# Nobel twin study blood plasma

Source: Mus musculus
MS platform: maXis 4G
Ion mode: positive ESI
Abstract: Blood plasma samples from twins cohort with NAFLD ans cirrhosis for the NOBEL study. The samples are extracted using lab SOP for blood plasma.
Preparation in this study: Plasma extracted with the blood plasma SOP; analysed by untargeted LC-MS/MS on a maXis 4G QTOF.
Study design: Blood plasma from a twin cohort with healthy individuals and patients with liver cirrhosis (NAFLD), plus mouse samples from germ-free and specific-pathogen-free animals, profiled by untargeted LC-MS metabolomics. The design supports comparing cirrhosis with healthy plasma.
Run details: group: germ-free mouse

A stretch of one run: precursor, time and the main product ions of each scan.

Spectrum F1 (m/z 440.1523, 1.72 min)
95.0583,4 104.1061,4 109.0296,5 110.0702,14 156.0788,100 176.0842,4 186.1015,6 206.0446,5 278.9449,6 304.9824,5 307.0632,11 307.9641,5 310.1439,6 339.1383,7

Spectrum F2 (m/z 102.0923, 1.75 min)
80.9932,6 85.0644,17 102.0917,100

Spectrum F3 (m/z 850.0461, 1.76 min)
110.0702,7 156.0756,8 194.0062,4 243.9404,5 256.9651,6 307.0618,5 319.9339,4 431.9398,9 451.9604,5 675.9911,7 807.9984,100 808.9978,19 850.0519,16

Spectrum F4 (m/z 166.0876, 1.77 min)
103.0529,6 107.0313,4 118.9405,14 120.0814,100 121.0825,5 121.9699,5 149.0603,7 166.0880,34

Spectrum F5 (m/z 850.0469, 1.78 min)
131.0945,5 133.0952,5 156.0780,7 227.9272,5 245.9370,6 270.9092,5 273.0721,6 328.9450,5 543.9746,6 557.9621,5 635.9771,5 675.9805,9 807.9981,100 809.0045,26

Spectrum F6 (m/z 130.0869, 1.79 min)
84.0829,83 86.0990,24 111.0465,10 115.0399,11 130.0854,100

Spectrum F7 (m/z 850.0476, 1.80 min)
134.8805,6 147.1139,12 156.0781,6 300.9154,4 675.9680,14 807.9976,100 809.0049,21 850.0565,11

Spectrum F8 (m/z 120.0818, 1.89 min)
75.0293,6 88.0410,8 93.0698,6 103.0561,5 104.0540,4 118.0887,5 120.0811,100

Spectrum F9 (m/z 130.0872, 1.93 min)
84.0828,42 85.0650,4 86.0975,9 112.0771,4 130.0875,100

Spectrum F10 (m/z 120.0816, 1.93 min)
91.0206,4 91.0388,4 91.0553,3 96.9968,4 103.0541,13 120.0823,100

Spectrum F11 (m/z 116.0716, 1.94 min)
75.0273,18 97.0282,4 98.0597,14 116.0723,100

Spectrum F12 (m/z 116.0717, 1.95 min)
75.0261,12 93.0394,22 97.0660,12 100.0439,12 116.0725,100

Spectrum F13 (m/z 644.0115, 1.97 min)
96.9235,7 146.0026,7 147.1398,10 148.1183,9 163.0365,9 219.0453,13 236.0187,7 263.9974,12 271.8497,10 275.8463,16 314.9991,9 330.0734,8 515.9568,7 644.0074,100

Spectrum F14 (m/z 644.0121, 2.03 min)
135.0417,14 164.9308,11 223.0584,10 232.8746,11 245.0670,10 308.0925,10 315.1518,11 330.1145,11 355.1358,10 410.1185,12 500.1898,12 548.0887,14 598.0096,10 644.0192,100

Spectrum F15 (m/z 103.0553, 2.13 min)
77.0383,16 85.0269,5 103.0553,100

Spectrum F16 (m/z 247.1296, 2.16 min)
86.0959,15 132.1021,9 134.9687,8 136.0623,100 143.0303,10 146.9405,10 163.9783,13 178.0715,8 200.0469,10 200.9893,9 201.1206,19 204.9840,19 218.9257,8 247.1265,13

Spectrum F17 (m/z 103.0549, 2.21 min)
95.0520,11 103.0563,100

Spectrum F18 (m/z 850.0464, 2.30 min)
147.1140,15 225.9301,7 227.9236,12 245.9426,8 246.9191,8 248.9160,9 320.9350,8 359.9385,7 480.8920,6 655.9792,10 675.9733,14 808.0007,100 808.9938,23 850.0493,17

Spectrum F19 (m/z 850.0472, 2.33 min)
130.0904,7 147.1149,22 212.9181,8 231.9028,6 240.9094,6 245.9394,15 299.9232,7 320.9055,7 431.9370,10 563.9620,9 675.9871,13 808.0009,100 809.0114,28 850.0544,17

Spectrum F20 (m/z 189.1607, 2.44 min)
84.0824,16 85.0839,3 98.9844,1 117.0906,1 123.0422,1 130.0281,1 130.0862,20 141.9586,3 142.9328,1 144.1372,2 148.0864,1 162.9688,2 177.9823,1 189.1612,100

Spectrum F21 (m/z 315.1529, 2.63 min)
86.0967,13 130.0862,12 131.0540,12 149.0626,100 153.0663,19 168.1366,12 185.1496,14 194.1058,15 211.1314,11 224.1007,12 238.0952,23 255.1251,18 297.1567,11 315.1507,32

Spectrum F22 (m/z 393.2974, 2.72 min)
130.0518,19 149.0234,22 162.0608,16 167.0472,16 189.0315,17 220.1227,14 246.9945,17 248.0540,28 265.0786,18 271.1031,22 273.1598,15 329.0958,15 346.2126,17 393.2948,100

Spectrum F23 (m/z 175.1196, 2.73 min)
84.0802,18 85.0844,12 86.0061,28 100.9406,9 115.0409,11 116.0686,17 128.0137,6 128.0467,19 129.0197,12 132.0122,31 151.9382,9 158.0954,14 158.9508,15 175.1217,100

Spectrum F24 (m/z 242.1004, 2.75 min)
113.0196,6 113.0614,6 120.0807,7 131.9531,7 138.0614,7 142.9524,6 153.0510,8 168.0569,7 170.9663,10 205.1902,5 224.0902,14 237.0057,10 242.1029,100

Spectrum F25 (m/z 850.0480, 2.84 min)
180.0569,4 227.9369,5 233.9854,4 245.9394,11 319.9321,5 320.9115,5 451.9618,7 552.5815,5 563.9623,6 808.0020,100 809.0019,21 810.0167,4

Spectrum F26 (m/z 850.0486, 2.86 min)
177.9842,5 228.9104,7 245.9356,9 267.0829,6 269.1685,6 299.1178,8 319.9343,13 339.9426,9 358.8314,7 675.9751,12 807.9975,100 809.0068,14 847.6692,6 850.0585,25

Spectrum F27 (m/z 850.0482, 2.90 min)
188.0691,10 228.9095,7 229.9184,7 245.9388,7 299.9284,19 308.0379,6 339.9386,9 411.9580,6 563.8806,8 675.9777,19 807.9008,11 807.9972,100 809.0103,20 850.0510,8

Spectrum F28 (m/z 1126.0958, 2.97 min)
132.0866,9 146.0571,19 180.0264,8 188.0697,68 205.0973,100 209.0921,19 295.9015,10 473.1066,10 484.1854,8 506.9803,9 579.0856,10 795.0360,8 922.0175,29 923.0068,17

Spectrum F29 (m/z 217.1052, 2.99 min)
115.0502,11 126.0249,8 130.1067,8 148.9373,8 161.0826,6 170.1192,4 199.0798,6 199.1584,6 202.0719,7 217.1058,100

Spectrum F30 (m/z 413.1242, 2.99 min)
136.0616,100 137.0687,10 164.0361,16 179.0667,11 184.0743,36 200.0393,10 200.1421,11 209.0734,14 211.0922,18 218.0507,10 239.9574,12 267.1087,10 308.0822,16 339.1091,13

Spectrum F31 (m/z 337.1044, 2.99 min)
144.9563,13 162.0249,13 188.1052,13 194.1034,12 201.0921,11 208.9961,21 209.0711,14 216.1075,11 258.1016,11 278.0791,18 297.1738,16 323.1452,11 334.9591,11 337.1035,100

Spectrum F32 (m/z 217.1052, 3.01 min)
117.0712,9 122.0566,6 141.0908,4 158.0507,7 159.9704,5 170.0865,6 194.0215,8 200.0896,6 217.1064,100

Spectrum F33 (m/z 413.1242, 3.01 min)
97.0290,17 104.1097,13 124.9997,6 130.0517,11 136.0622,100 137.0689,9 162.0215,6 171.0797,6 227.0814,10 234.0797,6 242.0532,9 253.0988,6 278.0807,9 413.1216,23

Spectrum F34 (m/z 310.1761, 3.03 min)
76.0423,15 84.0432,14 133.9808,14 136.0620,74 147.0560,14 190.0927,15 213.1213,100 233.0558,14 236.8820,17 250.0918,72 251.0951,21 257.1196,15 262.0492,17 310.1782,53

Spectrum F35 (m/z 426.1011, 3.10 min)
119.0177,25 136.0636,36 144.0099,25 156.0753,27 179.0491,86 189.0347,31 205.0638,31 249.0622,35 250.0894,32 251.0992,29 297.0576,28 308.0901,100 334.1059,55 426.0992,44

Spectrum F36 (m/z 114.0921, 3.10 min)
79.0544,9 90.9478,10 95.0516,8 97.0665,8 114.0937,100

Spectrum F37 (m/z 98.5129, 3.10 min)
77.9991,79 80.9727,100 87.0037,91 87.0928,84

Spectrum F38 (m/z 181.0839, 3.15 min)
89.9440,8 96.0474,9 109.0650,6 113.9637,7 117.0551,6 121.0014,6 123.0443,26 124.0438,6 135.0589,13 136.0743,7 140.0828,8 159.9651,5 165.0555,6 181.0838,100

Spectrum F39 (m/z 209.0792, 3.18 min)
85.1022,12 93.0757,20 95.0507,12 111.0430,8 121.1048,13 133.0763,12 146.0560,13 148.1186,11 173.0616,9 173.0828,16 181.9423,16 209.0814,100

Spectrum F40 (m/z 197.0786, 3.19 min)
95.0876,22 107.0897,17 108.8612,15 109.0672,14 133.0990,11 136.0747,17 136.1103,18 139.0753,11 150.0543,12 150.0967,12 174.9682,14 178.0830,16 195.0929,15 197.0784,100

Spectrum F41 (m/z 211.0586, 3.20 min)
110.0592,8 135.0467,6 138.0935,5 141.0604,5 147.0534,6 149.0623,13 149.1103,5 153.0510,5 157.0553,5 169.0886,5 175.0979,6 177.1643,6 192.1036,6 211.0587,100

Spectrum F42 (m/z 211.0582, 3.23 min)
97.1039,29 110.0597,13 116.9654,14 123.0089,16 127.0759,12 135.0417,18 146.1039,18 149.1310,18 153.0632,18 168.9624,17 193.0723,14 194.0790,18 195.0998,15 211.0589,100

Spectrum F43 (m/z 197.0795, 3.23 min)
96.0435,8 98.9832,7 110.0596,11 111.0415,7 113.9397,7 113.9625,10 128.9516,8 148.0378,8 156.9656,12 168.0662,7 174.9725,8 180.0376,7 181.0542,7 197.0767,100

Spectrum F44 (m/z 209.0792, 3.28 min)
82.0750,8 115.0378,9 136.0573,8 146.0282,8 147.0459,9 162.0528,8 167.0717,11 178.0617,12 184.9693,7 191.0662,18 191.1076,8 192.0704,7 195.0657,8 209.0783,100

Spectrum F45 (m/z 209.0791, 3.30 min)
81.0365,7 89.0603,8 123.0427,7 134.0675,6 147.0798,11 151.0687,8 161.9603,5 164.0705,6 175.0730,5 178.0666,6 191.1050,6 192.0672,13 194.9502,8 209.0796,100

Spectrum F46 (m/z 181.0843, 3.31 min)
77.0385,4 105.0339,100 123.0423,30 125.0212,4 134.0672,4 138.0553,6 159.9814,6 161.0235,4 163.0914,4 181.0838,87

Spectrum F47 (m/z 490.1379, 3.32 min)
105.0656,13 126.0555,11 132.0986,12 161.0605,100 162.0360,16 184.0727,16 193.0857,92 194.0913,17 269.1112,11 281.0930,12 301.1393,13 325.0640,12 339.9929,12 446.1724,12

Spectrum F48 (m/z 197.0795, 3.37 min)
88.0875,13 98.9920,11 113.9622,9 119.0487,11 123.0947,11 136.0392,11 138.9537,9 139.0721,10 150.9350,8 152.1060,14 174.9720,8 179.0684,14 197.0792,100

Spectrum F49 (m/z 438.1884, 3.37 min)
86.0969,6 104.1066,26 124.9987,9 131.0030,5 166.0524,7 184.0418,8 184.0740,55 184.9784,5 185.0766,9 255.1190,6 351.1549,8 420.1717,7 421.1583,6 438.1884,100

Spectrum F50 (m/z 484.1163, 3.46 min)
84.0463,20 130.0495,37 131.0464,24 177.0361,20 231.0420,28 276.0624,23 307.0841,100 308.0789,42 355.0724,98 357.0627,22 409.1012,29 454.1249,56 482.2084,35 484.1208,69

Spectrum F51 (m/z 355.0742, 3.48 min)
119.0509,13 130.0510,33 133.0677,13 140.0711,14 154.0533,15 161.0635,15 171.0988,24 177.0367,44 208.1170,17 233.0574,13 235.0312,13 271.1639,14 307.0833,100 312.1356,19

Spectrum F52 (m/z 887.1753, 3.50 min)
131.0470,9 177.0329,27 179.0493,9 185.0373,9 211.0215,8 231.0417,47 235.0216,13 355.0720,25 409.0872,11 484.1154,19 485.1090,7 613.1593,100 614.1632,32 615.1549,14

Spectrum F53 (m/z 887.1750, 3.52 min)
131.0457,10 162.0207,11 177.0342,19 231.0451,55 235.0274,15 288.0673,18 355.0777,24 409.0912,8 484.1153,11 538.1341,14 595.1485,9 613.1607,100 614.1631,27 615.1533,15

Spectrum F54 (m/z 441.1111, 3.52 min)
76.0226,22 134.0303,24 155.0845,13 162.0217,32 170.0280,12 177.0330,15 179.0502,100 184.0759,19 241.1092,13 307.0786,20 308.0901,69 312.0671,17 355.0740,17 441.1107,58

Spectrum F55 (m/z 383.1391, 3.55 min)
84.0452,11 127.0330,28 130.0497,51 131.0438,11 154.0525,22 280.0781,24 307.0821,100 337.1263,12 339.1466,71 340.1476,14 355.0716,20 367.1991,12 381.0679,13 383.1436,61

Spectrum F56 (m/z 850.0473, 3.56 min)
194.0059,7 227.9286,10 247.9315,12 319.9375,8 355.0716,10 387.1293,7 432.9308,8 484.1261,7 484.8576,7 613.1607,10 614.1594,8 635.1520,7 807.9960,100 809.0026,18

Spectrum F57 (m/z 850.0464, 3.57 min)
178.0366,8 227.0950,12 228.9129,10 235.0172,13 318.0627,8 346.9764,8 355.0850,12 436.9594,9 613.1571,16 635.9800,9 657.1058,8 807.9984,100 809.0021,30 809.2230,8

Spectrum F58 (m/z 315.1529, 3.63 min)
112.0856,11 116.0727,5 149.0594,12 151.0971,22 152.1017,6 175.1180,10 194.1049,14 195.0905,6 196.0792,6 211.1301,7 213.0654,5 272.1456,7 313.1256,7 315.1514,100

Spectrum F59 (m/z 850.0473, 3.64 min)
188.9598,6 227.9317,8 235.9781,6 311.1178,7 319.9299,6 490.0886,9 527.1538,7 613.1470,8 655.9711,6 675.9757,12 808.0007,100 809.0004,26 810.0280,7 850.0556,24

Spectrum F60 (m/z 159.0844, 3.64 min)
77.0057,40 95.0155,11 100.9613,6 112.0435,9 114.0595,12 116.0798,17 128.9502,28 131.0525,7 135.9508,9 141.0722,15 150.0615,8 152.1035,8 153.0459,11 159.0860,100

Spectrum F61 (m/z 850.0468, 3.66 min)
151.0414,7 175.9961,7 227.9273,8 309.9702,8 359.9520,8 411.9329,8 431.9526,8 563.9749,6 613.1561,7 679.1097,6 807.9998,100 808.9968,31 810.0001,19 850.0344,11

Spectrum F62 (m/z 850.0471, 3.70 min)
147.1105,11 148.0769,7 177.0414,7 179.0753,7 299.9269,13 319.9488,7 342.1467,7 382.9716,8 583.9623,10 635.1385,11 710.1464,7 808.0045,100 808.9945,15 850.0568,10

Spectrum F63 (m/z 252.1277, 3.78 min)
121.0327,7 138.0222,100 138.0942,7 139.0266,7 140.0203,9 150.0377,7 154.9771,7 166.0636,7 175.1243,7 181.0426,9 193.0816,8 210.0757,7 228.0901,7 252.1250,16

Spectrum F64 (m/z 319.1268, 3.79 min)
130.0862,31 145.0305,17 147.1126,35 151.1169,23 152.1096,17 161.0592,22 175.1121,19 200.0393,24 202.1358,25 211.0676,34 239.1113,24 301.1075,32 317.1444,25 319.1223,100

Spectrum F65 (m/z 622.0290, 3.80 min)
175.1204,3 227.9250,3 229.9231,5 269.9323,2 289.9418,5 290.9262,3 393.9669,2 455.9849,2 475.9911,3 477.9883,4 540.0029,11 541.0124,4 558.0117,3 622.0298,100

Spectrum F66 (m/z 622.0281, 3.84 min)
175.1214,10 186.9612,3 212.9168,3 227.9290,4 245.9311,3 246.9238,3 247.9333,3 269.9381,4 290.9231,3 413.9801,3 415.9762,3 477.9872,3 540.0122,7 622.0283,100

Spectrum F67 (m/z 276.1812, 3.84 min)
85.0287,8 129.0732,10 132.9883,9 133.9622,13 136.0781,10 160.0045,8 171.0681,8 173.0927,10 175.1253,8 186.0336,14 195.1291,10 224.0562,8 251.0906,9 276.1806,100

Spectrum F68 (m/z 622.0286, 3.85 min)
175.1196,18 185.9517,3 229.9190,3 245.9380,3 265.9430,4 287.9510,3 289.9448,3 331.9536,4 349.2335,3 349.9603,2 455.9921,4 477.9891,4 540.0062,6 622.0272,100

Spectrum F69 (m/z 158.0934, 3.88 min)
76.9338,4 95.0862,5 97.0620,4 98.0622,5 112.0866,19 113.9642,4 116.0722,11 117.9476,5 128.9560,8 139.1107,5 140.0861,3 144.9646,1 158.0943,100

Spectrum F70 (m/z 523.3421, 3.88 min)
175.1195,100 271.0613,8 349.2279,16 351.0188,6 521.2521,14

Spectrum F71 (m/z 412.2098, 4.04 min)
86.0948,5 93.0692,3 104.1080,19 161.0645,5 166.0642,7 170.0873,3 184.0727,60 185.0784,3 229.1477,7 262.1470,3 346.1231,4 367.1476,3 367.1800,5 412.2090,100

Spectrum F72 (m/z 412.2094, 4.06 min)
86.1016,11 104.1080,53 105.1106,9 184.0747,70 195.0929,9 201.1257,9 212.0954,9 225.0792,10 307.0770,9 348.1246,9 361.1330,10 394.1918,9 410.1906,14 412.2065,100

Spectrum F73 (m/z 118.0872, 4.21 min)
91.0561,2 96.0821,6 115.0524,2 118.0869,100

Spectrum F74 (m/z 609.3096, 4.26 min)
89.0628,3 133.0853,2 146.0621,6 177.0333,2 188.0739,9 189.0756,2 205.0971,12 231.0465,4 355.0726,2 389.1354,2 484.1283,2 547.3289,5 606.2578,2 609.3079,100

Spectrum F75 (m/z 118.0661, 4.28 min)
89.0386,5 89.9401,2 91.0549,5 99.0471,2 118.0661,100

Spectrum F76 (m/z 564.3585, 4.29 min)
89.0589,34 90.0646,8 133.0864,42 146.0619,6 177.1120,26 188.0697,23 205.0974,12 261.1287,9 435.1091,18 503.3032,6 547.3325,100 548.3352,27 549.3391,8 564.3572,76

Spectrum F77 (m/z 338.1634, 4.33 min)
84.0520,2 89.0622,9 95.0446,2 100.0536,2 121.0669,3 122.0667,3 126.0235,5 133.0886,5 164.0396,2 200.0805,2 274.1930,2 304.1464,2 326.7522,2 338.1609,100

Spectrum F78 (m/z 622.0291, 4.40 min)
227.9252,3 245.9357,5 246.9221,2 289.9461,4 290.9274,2 321.1314,39 322.1348,6 393.9698,3 415.9708,3 475.9922,5 477.9950,4 540.0090,10 558.0165,3 622.0288,100

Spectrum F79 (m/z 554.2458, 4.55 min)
126.0222,8 462.2706,3 480.2766,11 488.2154,5 498.2866,2 499.2503,4 500.2136,13 501.2150,4 518.2257,34 519.2237,7 536.2349,43 537.2372,11 538.2386,3 554.2449,100

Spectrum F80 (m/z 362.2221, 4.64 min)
80.0554,19 87.0438,11 89.0611,100 90.0638,8 102.0691,20 111.0743,11 124.0811,18 133.0862,78 134.0905,4 146.0947,8 155.1005,28 177.1126,38 199.1273,7 221.1380,7

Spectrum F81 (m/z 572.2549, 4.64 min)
126.0221,39 462.2714,28 480.2804,81 498.2848,23 500.2197,18 516.1879,21 534.2021,65 535.2045,18 536.2335,27 552.2036,96 553.2043,25 554.2435,81 555.2455,20 570.2167,100

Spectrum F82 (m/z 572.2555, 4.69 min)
126.0212,37 253.1937,26 337.2495,32 462.2659,30 480.2773,91 516.1833,58 517.1941,31 534.1948,76 535.1992,31 552.2073,84 553.2152,29 554.2387,85 555.2596,33 570.2208,100

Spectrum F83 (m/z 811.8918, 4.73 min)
126.0212,16 500.2103,37 518.2248,100 518.7288,19 519.2396,31 536.2380,44 554.2396,15 749.3630,25 766.8695,31 767.3640,17 776.8704,15 793.8666,15 802.8846,19 811.8934,38

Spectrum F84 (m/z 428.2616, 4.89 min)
80.0547,11 87.0456,21 89.0603,100 102.0688,12 124.0795,12 131.0690,8 133.0864,69 134.0875,7 146.0948,7 155.0998,26 168.1088,7 177.1123,41 199.1258,10 221.1355,11

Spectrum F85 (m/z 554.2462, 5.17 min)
83.0491,2 177.1129,2 208.0634,2 246.0073,3 248.0262,2 484.1747,2 500.2140,34 501.2244,9 502.2245,3 518.2265,14 519.2258,8 536.2322,13 537.2351,7 554.2457,100

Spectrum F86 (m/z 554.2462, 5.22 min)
204.9690,2 424.1459,2 446.1587,2 482.2052,2 500.2140,22 501.2200,11 504.2061,2 518.2247,16 519.2369,7 536.2350,11 537.2375,5 538.2347,3 552.3334,2 554.2458,100

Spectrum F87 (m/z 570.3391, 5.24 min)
104.1076,39 184.0732,100 412.2054,13 452.2437,8 514.1740,9 516.1844,39 517.1886,15 534.1964,9 534.3132,12 535.2062,7 552.2065,8 552.3264,18 553.3275,10 570.3414,89

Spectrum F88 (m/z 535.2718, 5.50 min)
148.0056,26 319.2402,12 337.2537,31 413.2628,12 462.2676,100 463.2713,32 480.2764,29 481.7433,17 484.2431,16 498.2903,22 500.2129,34 516.2982,15 518.2258,20 520.2717,13

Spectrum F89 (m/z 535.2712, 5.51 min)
126.0230,20 148.0042,23 227.1424,13 319.2416,13 337.2540,40 462.2668,100 463.2700,31 480.2790,29 481.2419,21 481.7442,13 498.2902,22 500.2134,27 516.3051,12 518.2244,15

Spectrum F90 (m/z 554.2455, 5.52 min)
89.0612,3 133.0885,2 184.0755,1 246.0107,2 406.1362,2 500.2092,11 501.2154,5 502.2162,1 518.2274,9 519.2239,4 536.2339,10 537.2357,4 538.2347,3 554.2451,100

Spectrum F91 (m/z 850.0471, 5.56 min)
175.9849,4 185.0992,5 221.1436,4 227.9274,14 338.2534,4 462.2667,7 481.2781,5 498.2971,7 674.3159,10 675.9833,8 807.9991,100 809.0106,13 850.0439,16
